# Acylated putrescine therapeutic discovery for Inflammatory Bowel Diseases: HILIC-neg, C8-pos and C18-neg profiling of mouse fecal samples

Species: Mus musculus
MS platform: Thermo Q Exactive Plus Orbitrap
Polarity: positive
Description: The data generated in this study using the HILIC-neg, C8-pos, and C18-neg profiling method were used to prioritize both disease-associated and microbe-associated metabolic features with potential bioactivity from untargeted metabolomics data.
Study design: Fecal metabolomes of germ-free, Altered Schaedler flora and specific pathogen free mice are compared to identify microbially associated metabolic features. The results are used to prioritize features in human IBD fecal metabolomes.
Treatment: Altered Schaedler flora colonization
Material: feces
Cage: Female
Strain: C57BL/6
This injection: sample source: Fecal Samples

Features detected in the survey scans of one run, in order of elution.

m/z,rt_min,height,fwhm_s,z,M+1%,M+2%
706.577,9.33,3.2e5,5,1,44,-
653.583,9.33,3.7e5,4,1,55,-
805.679,9.34,5.6e5,3,1,54,-
776.616,9.34,5.3e5,4,1,54,-
596.533,9.34,3.6e5,3,-,-,-
761.654,9.34,3.1e5,3,1,59,-
826.632,9.35,8.2e5,4,1,56,-
822.640,9.35,7.6e5,5,1,54,-
772.585,9.35,7.4e5,6,1,48,-
670.634,9.35,6.8e5,3,1,53,13
778.574,9.35,6.4e5,10,1,66,-
864.648,9.35,4.6e5,4,1,54,-
411.398,9.35,4.5e5,4,1,33,-
800.660,9.35,4.4e5,3,1,49,-
603.417,9.35,1.7e6,4,-,-,-
581.435,9.35,1.6e6,3,1,48,12
545.509,9.35,7.3e5,3,1,55,11
428.425,9.35,7.2e5,3,1,31,-
618.544,9.35,6.1e5,3,1,47,-
598.559,9.36,9.6e5,4,1,41,-
594.561,9.36,3.6e5,3,1,44,-
682.634,9.37,1.2e6,3,1,49,-
604.421,9.37,8.1e5,4,1,22,-
623.501,9.37,5.3e5,4,-,-,-
337.274,9.37,3.5e5,4,-,-,-
704.616,9.37,7.8e5,4,1,46,13
599.501,9.37,5.5e5,4,1,39,-
594.545,9.37,4.0e5,3,1,40,-
800.616,9.37,4.3e5,4,1,55,-
880.685,9.39,9.1e5,3,1,52,16
683.597,9.39,4.3e5,5,-,-,-
754.574,9.39,1.0e6,11,1,49,-
831.695,9.39,9.4e5,4,-,-,-
858.704,9.39,7.2e5,4,1,55,16
601.518,9.39,3.4e5,4,1,42,-
568.567,9.40,5.2e5,4,1,35,-
579.534,9.40,4.4e5,7,-,-,-
600.556,9.40,3.5e5,6,-,-,-
605.512,9.40,3.4e5,5,1,41,-
866.670,9.41,4.6e5,3,1,52,-
748.621,9.42,5.9e5,5,1,36,-
838.632,9.42,5.7e5,4,1,62,-
596.598,9.42,5.5e5,7,1,43,9
844.687,9.42,3.6e5,4,1,56,-
618.580,9.42,3.4e5,3,1,41,-
798.637,9.42,3.1e5,5,-,-,-
760.629,9.43,8.3e5,4,1,51,18
767.596,9.44,3.2e5,3,1,32,-
339.289,9.45,1.4e6,4,1,22,-
603.534,9.45,1.3e6,5,1,45,10
621.545,9.45,4.8e5,3,1,37,-
545.508,9.45,1.1e6,4,1,53,10
816.692,9.45,9.1e5,3,1,45,12
657.581,9.45,4.7e5,4,1,58,-
838.674,9.46,1.1e6,4,1,42,13
585.501,9.46,8.7e5,5,1,43,-
802.632,9.46,7.8e5,5,1,49,15
760.585,9.46,4.5e5,4,1,36,17
840.647,9.46,7.5e5,5,1,54,18
594.582,9.46,5.6e5,4,1,48,-
798.600,9.47,3.1e5,4,-,-,-
640.623,9.49,1.6e6,3,1,47,10
662.605,9.49,9.5e5,3,1,50,11
642.586,9.49,5.8e5,9,1,58,18
864.648,9.49,4.4e5,4,1,55,-
824.656,9.49,3.1e5,5,1,49,17
279.232,9.49,4.2e5,7,1,24,-
593.598,9.50,6.7e5,4,1,42,8
381.297,9.50,3.5e5,108,-,-,-
620.562,9.50,3.3e5,4,1,39,-
625.517,9.51,4.8e5,4,1,39,-
774.637,9.51,4.4e5,6,1,44,-
670.634,9.51,8.1e5,4,1,50,13
692.616,9.51,7.1e5,3,1,47,-
631.527,9.53,3.7e5,4,1,40,-
772.621,9.53,3.1e5,5,-,-,-
790.632,9.53,6.3e5,5,1,54,15
575.501,9.53,5.6e5,3,1,38,-
628.552,9.53,5.0e5,7,1,49,16
626.572,9.53,3.3e5,5,1,46,-
791.601,9.54,1.9e6,3,1,52,19
688.621,9.54,1.0e6,3,1,46,12
780.590,9.54,4.2e5,6,1,44,-
884.658,9.54,3.3e5,3,1,52,21
666.639,9.54,1.3e6,3,1,48,12
684.650,9.54,9.0e5,4,1,48,-
786.645,9.54,6.2e5,4,1,54,23
852.650,9.55,3.8e5,3,1,58,-
857.604,9.56,3.1e5,3,1,60,21
679.431,9.57,5.7e5,4,1,43,12
676.530,9.57,3.2e5,3,1,52,-
894.701,9.57,3.3e5,4,1,65,21
872.720,9.57,3.5e5,4,1,52,-
704.616,9.58,4.2e5,4,1,55,17
682.634,9.59,7.8e5,3,-,-,-
612.575,9.59,3.7e5,4,1,41,-
635.501,9.60,1.5e6,6,1,43,-
341.305,9.60,9.0e5,6,1,26,-
756.590,9.60,4.1e5,7,1,55,-
597.545,9.60,3.8e5,5,1,46,-
683.597,9.60,3.7e5,4,-,-,-
683.638,9.60,3.5e5,4,-,-,-
866.664,9.61,5.2e5,5,1,56,-
678.603,9.61,4.6e5,6,1,46,17
787.670,9.62,4.8e5,4,-,-,-
832.610,9.62,4.2e5,5,-,-,-
721.594,9.64,6.2e5,5,1,44,-
610.577,9.64,5.3e5,4,1,44,-
580.603,9.64,4.7e5,4,-,-,-
596.562,9.64,1.3e6,4,1,40,10
266.284,9.64,4.6e5,4,1,18,-
830.708,9.66,9.0e5,4,1,58,17
339.289,9.66,5.8e5,4,1,24,-
816.648,9.66,6.4e5,8,-,-,-
626.591,9.66,3.1e5,4,1,46,-
852.690,9.66,1.3e6,4,1,57,15
813.685,9.66,7.4e5,4,1,45,14
603.532,9.66,5.1e5,4,1,43,-
780.590,9.67,8.4e5,4,1,53,-
817.651,9.67,3.3e5,7,-,-,-
654.640,9.69,1.1e6,4,1,44,15
676.621,9.70,9.4e5,3,1,44,10
353.266,9.70,4.3e5,108,-,-,-
706.632,9.72,1.9e6,4,1,51,12
882.701,9.72,1.1e6,5,1,50,17
860.719,9.72,9.9e5,5,1,52,15
600.572,9.72,4.0e5,3,1,39,-
612.575,9.72,4.0e5,5,1,42,-
782.605,9.72,3.8e5,5,1,44,-
536.438,9.72,3.5e5,3,1,45,-
567.456,9.73,5.3e5,4,1,48,-
654.603,9.74,6.6e5,4,1,43,10
813.568,9.74,5.0e5,4,1,64,-
842.663,9.74,5.6e5,9,1,51,16
661.517,9.74,5.3e5,4,1,43,14
806.606,9.74,4.4e5,4,-,-,-
850.673,9.74,3.6e5,5,1,57,-
680.583,9.77,7.1e5,3,1,53,13
685.538,9.77,4.6e5,3,1,40,-
686.606,9.77,4.2e5,4,1,45,-
651.532,9.77,3.2e5,3,1,37,-
664.624,9.78,3.6e5,3,1,47,-
627.533,9.78,6.7e5,4,1,41,-
626.591,9.79,1.7e6,4,1,46,-
545.541,9.79,6.7e5,3,1,40,10
648.573,9.79,4.1e5,4,1,46,14
751.564,9.79,3.9e5,3,1,63,-
670.612,9.79,3.6e5,4,1,46,13
746.608,9.79,3.2e5,4,-,-,-
859.643,9.81,4.1e5,4,1,56,-
629.548,9.81,5.7e5,4,1,50,-
793.616,9.81,3.6e5,4,1,54,-
753.582,9.82,8.9e5,4,1,62,20
950.931,9.84,6.1e5,5,3,163,-
624.628,9.84,3.9e5,6,-,-,-
646.611,9.84,3.3e5,4,1,43,-
575.480,9.85,6.6e5,3,1,40,10
570.525,9.86,7.9e5,3,1,40,-
714.640,9.86,4.5e5,4,1,53,-
719.595,9.86,3.6e5,4,1,56,24
671.559,9.86,1.5e6,6,1,46,12
666.603,9.86,1.1e6,6,1,45,-
622.613,9.88,1.7e6,4,1,46,-
644.595,9.89,7.4e5,4,1,45,-
847.643,9.90,6.4e5,4,1,61,18
896.716,9.90,1.3e6,4,1,58,16
874.735,9.90,1.3e6,4,1,54,17
720.648,9.91,3.9e5,4,-,-,-
698.666,9.91,4.3e5,4,1,48,-
465.467,9.92,8.8e5,4,1,35,6
758.606,9.92,4.5e5,5,1,42,-
835.643,9.93,7.6e5,3,1,58,-
656.582,9.93,7.3e5,5,1,51,-
688.621,9.93,6.5e5,3,1,50,-
661.538,9.93,3.7e5,5,1,47,-
666.639,9.95,7.3e5,4,1,48,-
830.689,9.95,3.8e5,4,1,59,20
685.413,9.96,8.6e5,4,1,44,15
680.655,9.96,3.4e5,4,1,50,-
669.440,9.96,6.3e5,4,1,52,13
663.532,9.98,1.3e6,6,1,45,15
652.660,9.98,7.9e5,4,1,43,-
609.572,9.98,8.1e5,4,-,-,-
341.305,10.01,9.3e5,7,1,26,-
571.488,10.01,4.3e5,5,1,50,-
860.641,10.01,3.2e5,6,-,-,-
540.469,10.02,4.6e5,4,-,-,-
815.700,10.02,4.0e5,4,1,58,20
541.475,10.02,3.6e5,5,1,40,-
818.687,10.04,1.5e6,3,1,54,19
682.599,10.04,7.0e5,4,1,45,-
638.644,10.04,4.0e5,4,-,-,-
828.650,10.05,4.5e5,7,-,-,-
844.677,10.05,3.8e5,6,1,50,-
608.634,10.05,3.3e5,3,1,39,-
856.703,10.06,1.2e6,3,1,60,20
629.548,10.06,5.7e5,4,1,36,-
861.658,10.07,1.8e6,4,1,57,20
749.548,10.07,3.6e5,3,1,53,18
744.593,10.07,4.0e5,3,1,52,19
682.671,10.08,5.7e5,5,1,49,13
636.629,10.08,8.8e5,4,1,48,-
835.643,10.08,6.0e5,5,1,49,-
631.564,10.08,3.6e5,5,-,-,-
704.653,10.09,4.2e5,5,1,49,13
658.610,10.09,3.6e5,3,1,36,-
758.222,10.10,9.7e5,4,1,66,52
536.438,10.10,8.2e5,4,-,-,-
915.705,10.10,3.1e5,10,1,66,-
712.682,10.11,3.6e5,6,1,55,18
648.629,10.11,6.5e5,4,1,46,-
734.664,10.11,3.1e5,6,1,51,-
584.562,10.11,3.4e5,4,1,39,-
906.717,10.12,3.7e5,6,1,55,-
540.469,10.13,3.2e5,4,-,-,-
620.577,10.14,6.9e5,3,1,48,12
672.627,10.14,4.4e5,5,1,44,-
673.574,10.14,4.7e5,4,1,52,10
668.619,10.14,3.4e5,4,1,53,-
538.454,10.16,4.1e5,4,-,-,-
569.472,10.17,4.5e5,10,1,44,-
654.622,10.19,4.8e5,3,1,43,-
397.383,10.20,9.9e5,4,1,33,5
853.631,10.20,3.9e5,4,1,52,20
535.430,10.20,3.3e5,4,-,-,-
536.438,10.21,1.3e6,4,1,47,-
1059.000,10.22,4.7e5,19,1,74,32
886.751,10.22,3.7e5,4,1,65,20
788.895,10.22,3.1e5,3,1,60,23
891.706,10.22,4.1e5,5,-,-,-
657.580,10.22,3.8e5,4,1,43,-
653.663,10.23,3.5e5,7,1,26,-
674.641,10.26,4.9e5,7,-,-,-
515.530,10.27,6.1e5,4,1,41,9
543.493,10.28,1.2e6,7,1,46,11
699.591,10.28,5.7e5,5,1,51,14
718.668,10.28,5.1e5,5,1,49,14
696.686,10.28,7.6e5,5,1,49,14
684.614,10.28,4.6e5,10,1,52,-
694.635,10.28,4.3e5,4,1,48,13
922.739,10.31,4.5e5,7,1,27,-
942.713,10.31,3.2e5,7,1,59,-
760.645,10.31,4.5e5,4,1,54,18
648.608,10.32,1.3e6,3,1,51,16
727.566,10.32,1.1e6,4,1,59,18
758.608,10.32,1.0e6,4,1,54,14
653.563,10.32,7.8e5,4,1,52,14
858.720,10.32,4.1e5,4,1,64,22
912.765,10.32,1.1e6,6,1,58,22
863.674,10.32,6.1e5,4,1,61,18
917.720,10.35,1.3e6,7,1,61,21
664.660,10.35,8.2e5,4,1,47,-
686.642,10.36,7.6e5,4,1,51,-
670.635,10.37,3.9e5,6,-,-,-
611.597,10.37,3.3e5,4,-,-,-
675.590,10.37,6.0e5,5,1,44,-
633.579,10.37,5.6e5,4,1,41,-
744.629,10.37,3.8e5,3,1,59,17
910.750,10.39,8.6e5,6,1,55,-
915.706,10.39,5.8e5,5,1,64,-
894.724,10.44,1.6e6,5,1,30,7
659.595,10.44,6.3e5,4,1,41,11
583.464,10.45,1.4e6,4,1,45,13
463.430,10.46,3.3e5,4,1,42,-
576.550,10.46,1.1e6,3,1,45,10
567.490,10.46,9.1e5,4,1,45,11
666.676,10.46,8.7e5,4,1,45,11
688.658,10.46,4.5e5,5,1,49,-
637.613,10.46,4.2e5,4,-,-,-
902.781,10.46,3.4e5,6,-,-,-
835.600,10.47,8.3e5,3,1,58,22
812.656,10.47,3.7e5,5,-,-,-
828.687,10.47,1.2e6,4,1,66,21
690.582,10.47,5.2e5,4,1,56,11
736.644,10.47,4.6e5,4,-,-,-
817.611,10.47,3.4e5,4,1,62,-
686.642,10.48,3.9e5,4,-,-,-
853.727,10.48,3.3e5,6,-,-,-
664.660,10.49,1.4e6,4,1,47,-
956.729,10.52,1.6e6,6,1,60,18
972.694,10.52,8.3e5,6,1,58,21
978.711,10.52,4.7e5,6,1,60,23
803.729,10.52,4.3e5,8,1,28,-
678.676,10.52,8.9e5,5,1,49,-
886.750,10.52,8.9e5,5,1,63,-
891.706,10.53,3.6e5,6,1,68,-
802.726,10.54,7.4e5,8,-,-,-
700.658,10.54,6.4e5,6,1,47,-
914.781,10.56,6.2e5,8,1,64,-
865.690,10.57,4.2e5,4,1,56,-
919.736,10.58,7.5e5,7,-,-,-
864.766,10.59,9.3e5,4,1,58,18
869.722,10.59,1.0e6,4,1,57,-
717.599,10.60,3.1e5,6,1,53,-
638.588,10.60,4.2e5,4,1,56,12
581.527,10.60,4.7e5,4,1,41,-
576.572,10.61,6.2e5,4,1,45,8
712.644,10.61,5.9e5,7,1,54,19
702.673,10.63,7.7e5,4,1,55,12
680.691,10.64,1.4e6,5,1,45,10
841.610,10.64,8.8e5,3,1,66,-
754.649,10.64,4.1e5,3,1,61,17
759.605,10.64,3.1e5,3,1,46,-
836.655,10.64,8.1e5,3,1,61,20
832.241,10.66,6.1e5,4,1,81,63
917.768,10.67,4.5e5,4,1,52,16
700.658,10.67,5.2e5,4,-,-,-
722.666,10.67,3.7e5,4,-,-,-
727.622,10.67,3.5e5,4,-,-,-
666.582,10.68,4.6e5,5,1,45,18
678.676,10.68,1.7e6,4,1,47,-
890.781,10.69,1.4e6,4,1,58,21
895.736,10.69,9.9e5,5,1,58,19
951.772,10.69,5.7e5,5,1,19,-
970.744,10.70,1.7e6,6,1,57,20
986.710,10.70,7.6e5,6,-,-,-
992.727,10.70,5.3e5,5,1,54,19
987.713,10.71,4.3e5,6,-,-,-
738.660,10.72,4.7e5,5,1,60,-
816.741,10.72,8.5e5,8,1,55,-
551.425,10.72,5.3e5,28,1,49,8
912.765,10.73,1.4e6,4,1,64,-
917.721,10.74,7.6e5,5,1,67,-
794.759,10.75,3.6e5,6,-,-,-
639.629,10.76,6.7e5,4,1,48,12
661.610,10.76,9.8e5,4,1,38,-
826.671,10.76,9.0e5,4,1,68,22
833.584,10.76,5.9e5,3,1,58,19
921.752,10.84,3.2e5,9,-,-,-
687.626,10.84,5.6e5,5,-,-,-
715.600,10.85,3.8e5,5,1,54,-
397.383,10.85,3.3e5,9,1,37,-
771.605,10.87,3.1e5,4,1,67,-
766.650,10.87,3.1e5,4,1,59,-
893.721,10.88,6.7e5,5,1,60,-
688.636,10.88,4.4e5,6,1,55,14
896.737,10.88,3.5e5,4,-,-,-
888.766,10.89,7.3e5,4,1,67,-
962.779,10.89,6.0e5,10,1,65,21
640.603,10.89,3.7e5,3,1,52,-
449.154,10.94,4.3e5,84,-,-,-
897.748,10.94,3.4e5,7,1,63,21
773.620,10.97,1.2e6,3,1,59,17
768.665,10.97,1.4e6,4,1,53,20
745.632,10.97,1.1e6,3,1,49,14
789.594,10.97,3.6e5,3,1,56,23
914.780,10.99,7.2e5,4,1,61,26
919.736,10.99,4.0e5,4,1,62,-
840.602,10.99,3.3e5,8,-,-,-
841.609,11.00,1.7e6,7,1,58,19
836.654,11.00,1.6e6,6,1,62,18
855.682,11.00,3.2e5,5,-,-,-
853.681,11.01,7.2e5,5,-,-,-
713.550,11.01,3.7e5,4,1,65,14
535.378,11.01,4.1e5,4,1,39,-
399.252,11.01,3.3e5,5,-,-,-
467.315,11.01,3.6e5,4,1,33,-
603.440,11.01,3.2e5,4,1,53,-
854.681,11.02,7.7e5,5,-,-,-
645.487,11.02,4.5e5,4,1,53,-
798.638,11.03,7.0e5,4,-,-,-
899.700,11.04,4.7e5,4,-,-,-
906.753,11.05,3.5e5,3,1,70,24
766.692,11.05,4.5e5,5,1,54,-
913.668,11.05,3.7e5,4,1,65,25
847.679,11.08,3.1e5,4,1,51,29
842.723,11.09,4.2e5,4,1,59,19
882.734,11.10,8.0e5,4,1,75,25
887.689,11.10,7.5e5,4,1,69,25
857.584,11.10,3.7e5,5,1,68,22
409.383,11.13,5.7e5,5,-,-,-
689.642,11.13,1.2e6,4,1,45,12
667.660,11.13,7.6e5,3,1,46,12
711.605,11.13,7.0e5,5,1,54,13
792.708,11.14,6.5e5,4,1,50,15
797.665,11.14,4.0e5,4,1,61,17
381.297,11.14,3.2e5,14,-,-,-
408.309,11.14,6.6e5,25,-,-,-
278.245,11.17,3.3e5,25,1,20,-
873.695,11.18,1.4e6,4,1,65,23
906.260,11.18,4.8e5,4,1,83,70
715.658,11.18,3.7e5,4,1,48,-
306.277,11.21,5.7e5,25,-,-,-
823.679,11.22,8.3e5,3,1,53,16
818.723,11.24,1.2e6,4,1,57,-
917.688,11.26,6.0e5,5,1,37,-
829.708,11.27,3.2e5,3,1,63,-
856.739,11.30,5.6e5,3,1,57,-
858.754,11.31,4.9e5,4,1,49,18
768.707,11.32,1.7e6,6,1,57,-
773.663,11.32,8.0e5,5,1,48,13
861.694,11.32,3.1e5,4,1,64,19
882.755,11.33,6.1e5,3,1,52,-
887.711,11.34,3.2e5,3,1,64,25
794.723,11.36,1.4e6,4,1,53,16
799.679,11.36,7.3e5,4,1,54,18
711.605,11.37,6.7e5,4,1,56,-
706.650,11.38,1.4e6,4,1,55,-
409.383,11.39,9.0e5,4,1,35,-
771.605,11.41,1.9e6,3,1,58,18
